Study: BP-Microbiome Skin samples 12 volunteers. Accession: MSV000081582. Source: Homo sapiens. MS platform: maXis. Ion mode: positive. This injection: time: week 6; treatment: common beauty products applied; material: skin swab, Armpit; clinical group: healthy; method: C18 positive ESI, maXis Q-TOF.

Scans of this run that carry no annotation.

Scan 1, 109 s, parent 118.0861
**S above 50% of base peak** 118.086
**W below 15%** 86.995

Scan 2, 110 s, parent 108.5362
**S above 50% of base peak** 98.511
**M 15-50%** 87.002 89.509 91.152 97.027 105.525
**W below 15%** 106.264

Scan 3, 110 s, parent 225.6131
**S above 50% of base peak** 108.042 113.962 121.064 142.962 144.008 149.036 157.968 159.973 181.025 183.987 184.969 208.089
**M 15-50%** 162.016

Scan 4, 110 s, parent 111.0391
**S above 50% of base peak** 87.002 87.921 88.022 97.028 99.016 106.036
**M 15-50%** 84.025 93.104

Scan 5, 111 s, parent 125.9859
**S above 50% of base peak** 84.960 116.985
**M 15-50%** 84.041 106.986 109.034 116.000

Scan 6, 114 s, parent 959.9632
**S above 50% of base peak** 616.297 959.974
**M 15-50%** 232.110 251.131 332.132 335.939 360.835 415.158 423.916 464.349 516.741 623.062 627.789 634.066 639.910 664.680 776.411 801.970 816.554 848.078 862.413 925.639 953.865 958.000 958.105
**W below 15%** 747.685 796.547 916.740

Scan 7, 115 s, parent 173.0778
**S above 50% of base peak** 173.078
**M 15-50%** 102.131 104.007 119.049 132.005 137.061 149.938
**W below 15%** 116.053 119.027

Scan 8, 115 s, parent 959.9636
**S above 50% of base peak** 959.957
**M 15-50%** 343.214 346.178 366.899 378.183 400.093 508.083 540.880 578.014 598.859 675.807 688.605 714.987 716.859 717.647 745.095 786.988 806.915 820.126 947.736 958.143
**W below 15%** 254.821 484.836 638.735 651.676 828.681 957.977 958.019

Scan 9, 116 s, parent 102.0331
**S above 50% of base peak** 88.023
**M 15-50%** 79.019 102.032
**W below 15%** 87.997 97.027

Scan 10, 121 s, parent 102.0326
**S above 50% of base peak** 84.959 88.023
**M 15-50%** 97.027
**W below 15%** 79.018

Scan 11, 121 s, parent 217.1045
**S above 50% of base peak** 217.105
**M 15-50%** 144.084 155.168 177.970 200.132 211.010
**W below 15%** 144.189

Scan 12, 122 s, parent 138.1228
**S above 50% of base peak** 91.052 91.109 93.043 94.031 94.889 97.064
**M 15-50%** 83.054 115.968

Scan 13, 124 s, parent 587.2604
**S above 50% of base peak** 297.141 313.117 587.259
**M 15-50%** 139.041 158.989 201.052 203.033 226.054 228.036 231.054 241.068 269.108 270.094 279.130 311.112 314.120 329.116 331.031 353.117 355.092 373.104 378.016 389.127 423.143 450.170 452.175 454.155 502.188

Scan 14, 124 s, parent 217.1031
**S above 50% of base peak** 97.989 143.074 144.082 217.103
**M 15-50%** 83.089 91.900 101.059 142.018 145.064 148.988 150.986 165.089 166.064 181.089 183.105 189.044 200.087 200.884 201.973 212.999
**W below 15%** 172.037

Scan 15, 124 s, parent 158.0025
**S above 50% of base peak** 98.979 106.990 117.083 118.094 122.950 123.080 125.003 139.112 147.956 158.003
**M 15-50%** 100.078

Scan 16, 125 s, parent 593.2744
**S above 50% of base peak** 191.036 319.122
**M 15-50%** 170.020 170.061 189.066 191.067 216.044 217.079 231.052 233.050 273.060 297.141 302.114 316.167 322.126 385.173 445.663 457.682 459.159 469.211 574.274 587.250 593.281
**W below 15%** 257.127 310.954 364.056 453.660 481.162

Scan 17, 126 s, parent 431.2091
**S above 50% of base peak** 221.044 257.154 269.075 275.160
**M 15-50%** 111.079 129.063 129.111 130.052 147.080 183.044 201.055 206.038 234.920 240.122 250.017 252.068 256.054 258.146 268.095 269.141 276.188 310.106 320.128 329.114 331.118 371.125 373.096 429.275

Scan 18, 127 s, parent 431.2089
**S above 50% of base peak** 111.079 129.064 185.024 201.052 219.067 257.150 268.097 275.159
**M 15-50%** 130.053 171.084 183.046 203.040 221.046 221.087 226.084 243.073 257.200 257.972 260.157 276.142 276.168 305.184 310.096 331.104 366.800 373.098 387.060 397.176

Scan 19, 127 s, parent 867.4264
**S above 50% of base peak** 319.123 593.278
**M 15-50%** 231.058 301.108 320.128 383.124 487.188 487.229 573.266 594.280
**W below 15%** 173.028 191.040 220.089 225.036 257.129 275.086 297.150 348.111 364.071 384.085 422.015 458.167 469.198 471.168 555.260 588.252 589.263 591.248

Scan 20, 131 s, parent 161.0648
**S above 50% of base peak** 161.065
**M 15-50%** 126.042
**W below 15%** 84.043 90.946 97.966 100.993 113.968 116.047 117.041 117.058 125.986 139.051 141.164 145.021 145.047 148.055 150.955

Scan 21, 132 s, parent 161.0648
**S above 50% of base peak** 161.063
**M 15-50%** 113.032 113.968 114.089 117.038 139.053 143.996 145.030 148.055
**W below 15%** 90.946 104.030 125.979 126.046 145.869 147.154 149.980

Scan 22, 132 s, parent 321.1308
**S above 50% of base peak** 321.132
**M 15-50%** 115.072 151.104 243.110 274.944 316.886 318.139
**W below 15%** 167.045 186.997 220.863 228.869 233.053 263.025 297.081 302.958 319.009

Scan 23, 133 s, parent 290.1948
**S above 50% of base peak** 290.198
**M 15-50%** 115.072 121.062 123.045 136.078 139.041 145.054 171.108 192.909 200.084 221.028 221.892 245.057 276.879

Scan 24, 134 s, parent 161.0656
**S above 50% of base peak** 114.053 148.062 161.065
**M 15-50%** 115.098 128.987 131.054 131.973 135.023 135.969 139.981 144.012

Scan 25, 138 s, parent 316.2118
**S above 50% of base peak** 102.090 316.212
**M 15-50%** 123.120 149.064 165.049 167.999 181.025 185.083 186.118 190.208 194.062 201.022 210.076 211.106 220.001 223.125 243.057 253.952 258.867 263.128 265.183 271.055 283.266 289.057 297.129 299.254
**W below 15%** 149.938 234.028

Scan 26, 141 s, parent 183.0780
**S above 50% of base peak** 183.078
**M 15-50%** 159.968 161.064
**W below 15%** 89.957 95.085 97.934 97.967 97.989 123.049 125.031 137.061 138.087 139.053 141.957 154.063 160.044 161.923 163.023 163.058 165.087 171.032 177.975 180.023

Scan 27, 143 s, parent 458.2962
**S above 50% of base peak** 327.200
**W below 15%** 89.059 123.137 130.161 132.098 133.085 134.094 177.110 189.091 191.078 278.870 282.009 282.103 283.169 290.905 305.913 305.958 327.903 328.208 343.211 344.088 349.184 365.134 370.843 377.167 393.122 415.013 456.229

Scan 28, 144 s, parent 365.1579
**S above 50% of base peak** 365.157
**M 15-50%** 117.094 173.150 189.036 200.856 204.839 234.941 263.012 275.132 322.269 340.865 363.156
**W below 15%** 271.058 356.690 359.244

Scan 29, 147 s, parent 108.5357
**S above 50% of base peak** 96.009 98.014
**M 15-50%** 99.931 100.114

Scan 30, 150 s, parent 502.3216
**S above 50% of base peak** 133.086 371.230 372.232
**M 15-50%** 89.062 90.064 132.102 154.960 170.064 177.116 181.089 353.095 373.247 422.972
**W below 15%** 162.196 209.129 256.795 259.036 265.912 279.046 308.013 327.205 335.051 371.295 383.139 393.216 404.263 444.796 464.894

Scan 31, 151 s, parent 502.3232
**S above 50% of base peak** 371.230
**M 15-50%** 80.948 132.099 133.087 371.274 372.226
**W below 15%** 89.063 134.101 135.090 163.078 175.036 177.107 215.930 221.137 239.153 260.883 276.148 283.179 303.973 307.090 309.204 373.124 373.237 399.962 409.894 440.834 467.117 499.255

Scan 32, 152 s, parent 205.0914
**S above 50% of base peak** 205.089
**M 15-50%** 139.049 161.059 171.027 181.038 183.079 187.003 189.066
**W below 15%** 163.013 169.086

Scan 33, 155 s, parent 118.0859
**S above 50% of base peak** 118.087
**W below 15%** 97.027

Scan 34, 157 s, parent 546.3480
**S above 50% of base peak** 415.255
**M 15-50%** 132.100 133.086
**W below 15%** 86.094 118.107 122.028 130.084 132.904 134.087 135.088 176.950 177.116 178.116 179.080 239.143 267.165 283.169 300.042 316.747 321.132 347.074 416.261 416.306 477.919 484.197 500.155 538.488 546.348

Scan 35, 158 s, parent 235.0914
**S above 50% of base peak** 235.093
**M 15-50%** 99.988 125.037 138.033 160.983 172.977 194.983 204.131
**W below 15%** 138.826 140.065 202.072 205.015 212.961 212.996 231.275

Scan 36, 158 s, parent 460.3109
**S above 50% of base peak** 460.312
**M 15-50%** 118.086 133.087 149.073 166.075 177.114 195.063 203.107 217.883 244.926 254.964 265.980 269.111 299.154 306.028 321.813 327.198 378.863 404.987 415.243 417.069 420.991 427.189 457.224
**W below 15%** 231.205 268.984 368.023 440.701

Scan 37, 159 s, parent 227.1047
**S above 50% of base peak** 227.104
**M 15-50%** 109.067 156.981 161.968 167.069 168.035 181.132 185.078 205.089 207.044
**W below 15%** 135.076 159.968 160.054 173.823 174.064 198.961 209.080 211.100

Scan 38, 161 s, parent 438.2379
**S above 50% of base peak** 358.175 438.238
**M 15-50%** 89.947 110.055 117.066 168.046 220.945 261.975 266.778 268.128 269.072 297.002 297.177 303.107 314.882 321.079 323.044 332.893 392.224 399.791 418.048 434.729 435.462 436.077 436.151

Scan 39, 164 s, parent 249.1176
**S above 50% of base peak** 249.117
**M 15-50%** 183.078 227.104
**W below 15%** 82.023 132.057 160.814 161.064 163.025 166.159 174.075 182.075 183.111 185.167 189.043 196.089 198.087 201.044 205.089 207.087 211.022 216.246 218.100 219.079 222.040 231.054 233.069 235.042 237.067

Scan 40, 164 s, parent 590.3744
**S above 50% of base peak** 459.281
**M 15-50%** 133.085 460.285 461.285
**W below 15%** 130.159 132.105 157.120 177.115 198.908 247.994 259.914 350.039 356.075 366.983 371.222 439.125 441.256 442.016 459.345 464.165 481.293 483.279 497.232 508.196 520.226 534.207 560.039 590.377

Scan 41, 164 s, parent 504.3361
**S above 50% of base peak** 133.091 504.338
**M 15-50%** 166.085 177.114 242.156 259.027 260.992 261.310 263.990 286.867 440.017 444.133 455.211 459.280 460.286 463.044 465.052 483.266 486.242 501.248
**W below 15%** 196.242 333.133 405.071

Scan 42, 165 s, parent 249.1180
**S above 50% of base peak** 249.117
**M 15-50%** 207.054 227.107
**W below 15%** 111.050 138.033 141.128 145.018 145.071 152.057 161.063 164.027 174.074 183.039 183.081 187.041 187.076 189.043 192.074 194.071 204.082 205.090 218.138 219.076 220.145 220.747 228.102 233.067 234.081

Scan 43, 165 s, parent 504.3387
**S above 50% of base peak** 127.044 131.027 271.946 497.225 501.794 504.335
**M 15-50%** 162.135 175.030 177.037 177.106 178.118 255.122 261.036 267.031 274.104 293.858 297.002 352.102 362.847 377.051 377.085 382.952 391.110 397.033 443.254 459.283 462.048 465.326

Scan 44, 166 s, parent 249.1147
**S above 50% of base peak** 249.115
**M 15-50%** 142.077 159.082 227.104 231.172
**W below 15%** 102.008 111.040 113.058 143.081 144.055 161.061 162.021 169.078 171.087 187.075 199.930 203.065 204.083 209.940 233.065 234.089

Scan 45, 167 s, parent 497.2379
**S above 50% of base peak** 88.046 151.037 211.068 212.083 239.128 244.121 279.137 280.142 281.149 297.094 297.145 315.162 316.065 327.054 337.136 343.074 347.022 347.173 412.958 440.417 482.109 482.267 483.272 487.009 497.233
**M 15-50%** 128.110 139.034 278.890

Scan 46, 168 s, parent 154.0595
**S above 50% of base peak** 110.070 154.061
**M 15-50%** 95.873 107.087 109.042 109.069 113.962 125.000 127.035 131.020 137.096 151.036

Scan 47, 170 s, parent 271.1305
**S above 50% of base peak** 271.131
**M 15-50%** 249.118
**W below 15%** 82.027 89.060 133.086 142.127 145.014 152.066 161.065 174.072 179.014 182.053 183.079 189.044 193.063 196.086 207.051 211.114 218.100 219.096 227.100 234.074 235.075 250.119 251.079 259.088 261.760 263.154

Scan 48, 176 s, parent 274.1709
**S above 50% of base peak** 89.058 133.087 177.110
**M 15-50%** 80.051 111.077 124.081 129.064 155.106 164.106 174.106 182.219 221.137 228.052 235.109 247.025 250.923 254.244 256.232 256.270
**W below 15%** 272.182

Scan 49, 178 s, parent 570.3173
**S above 50% of base peak** 570.319
**M 15-50%** 132.984 152.056 163.076 177.143 180.084 189.096 197.076 198.866 215.930 219.103 229.071 239.086 248.969 273.930 287.033 296.102 298.965 325.170 361.162 362.163 373.850 376.843 464.037 500.913 514.895 539.259 567.368

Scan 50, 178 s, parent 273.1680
**S above 50% of base peak** 273.168
**M 15-50%** 133.085 142.049 162.990 193.133 200.020 213.112 216.138 234.004 257.156 268.847
**W below 15%** 193.180 254.954

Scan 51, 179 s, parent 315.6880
**S above 50% of base peak** 89.060 133.088 144.078 166.090 177.110 188.104 210.117 307.175
**M 15-50%** 134.091 149.061 155.093 174.076 178.108 183.083 184.105 189.041 232.124 233.070 251.084 254.145 271.125 277.094 293.148 296.688 307.721
**W below 15%** 154.053 199.118 297.191
